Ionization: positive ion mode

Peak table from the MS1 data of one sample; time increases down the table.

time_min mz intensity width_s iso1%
16.34 273.162 8.1e1 13 -
16.34 657.541 7.3e1 4 -
16.34 540.420 7.0e1 17 -
16.34 575.403 6.2e1 5 -
16.34 790.577 5.4e1 3 -
16.34 412.371 4.4e1 5 -
16.35 545.458 9.4e1 8 -
16.35 425.357 9.1e1 3 -
16.35 541.422 6.2e1 10 -
16.35 381.312 5.7e1 11 -
16.35 217.105 5.7e1 4 -
16.35 657.577 5.7e1 4 -
16.35 611.167 4.3e1 7 -
16.35 322.291 3.6e1 4 -
16.35 584.481 1.3e2 7 -
16.35 881.585 1.3e2 9 -
16.35 633.578 9.7e1 13 -
16.35 583.577 7.6e1 23 -
16.35 747.548 5.5e1 8 -
16.35 890.648 4.9e1 7 -
16.35 922.660 4.3e1 5 -
16.35 358.252 3.8e1 4 -
16.36 603.536 1.0e2 5 -
16.36 925.607 1.0e2 8 74
16.36 415.290 7.1e1 21 -
16.36 712.616 6.0e1 3 -
16.36 554.429 5.9e1 6 -
16.36 718.686 5.3e1 14 -
16.36 727.595 5.2e1 5 -
16.36 747.526 5.1e1 5 -
16.36 680.673 4.9e1 6 -
16.36 897.554 4.8e1 8 -
16.37 509.468 1.0e2 4 -
16.37 519.448 9.7e1 10 -
16.37 877.626 8.8e1 3 -
16.37 476.399 8.1e1 8 -
16.37 439.374 8.1e1 6 -
16.37 514.408 6.4e1 13 -
16.37 313.232 6.3e1 4 -
16.37 486.485 3.5e1 6 -
16.38 577.523 1.4e2 12 -
16.38 531.416 1.2e2 6 -
16.38 492.438 1.2e2 6 -
16.38 477.397 1.1e2 23 -
16.38 366.308 1.0e2 37 -
16.38 461.359 9.9e1 6 -
16.38 631.576 7.6e1 5 -
16.38 367.299 7.6e1 8 -
16.38 471.357 6.3e1 8 -
16.38 675.609 5.7e1 4 -
16.38 420.345 5.0e1 4 -
16.38 149.021 4.4e1 6 -
16.39 556.440 1.4e2 11 -
16.39 553.534 1.3e2 8 -
16.39 485.369 1.2e2 43 -
16.39 610.593 1.2e2 5 -
16.39 619.575 1.0e2 9 -
16.39 599.499 8.8e1 4 -
16.39 425.361 8.4e1 25 -
16.39 146.980 8.4e1 40 -
16.39 882.593 8.0e1 8 -
16.39 838.564 8.0e1 7 -
16.39 834.598 7.2e1 5 -
16.39 672.508 5.7e1 4 -
16.39 707.470 4.8e1 6 -
16.39 514.522 4.1e1 8 -
16.40 539.515 1.2e2 11 -
16.40 662.627 1.1e2 4 -
16.40 447.347 9.4e1 10 -
16.40 511.477 8.7e1 6 -
16.40 498.490 8.0e1 5 -
16.40 635.597 7.8e1 9 -
16.40 429.305 7.5e1 12 -
16.40 474.374 6.1e1 6 -
16.40 525.401 5.4e1 4 -
16.40 427.371 5.3e1 7 -
16.40 448.372 5.2e1 3 -
16.40 426.388 4.8e1 6 -
16.40 500.388 4.8e1 6 -
16.41 603.524 1.2e2 5 -
16.41 670.564 1.0e2 7 -
16.41 493.428 9.9e1 7 -
16.41 654.564 9.4e1 9 -
16.41 291.247 6.5e1 20 -
16.41 570.572 5.8e1 5 -
16.41 354.283 5.7e1 7 -
16.41 365.277 5.5e1 4 -
16.41 419.332 5.4e1 6 -
16.41 379.294 1.3e2 38 -
16.41 335.271 1.2e2 23 -
16.41 523.473 1.2e2 5 -
16.41 640.554 1.0e2 8 -
16.41 658.601 7.6e1 6 -
16.41 422.355 7.1e1 10 -
16.41 703.526 6.5e1 5 -
16.41 688.647 5.4e1 6 -
16.41 513.505 5.3e1 11 -
16.41 611.605 5.2e1 8 -
16.41 389.276 4.7e1 7 -
16.42 575.500 1.2e2 11 -
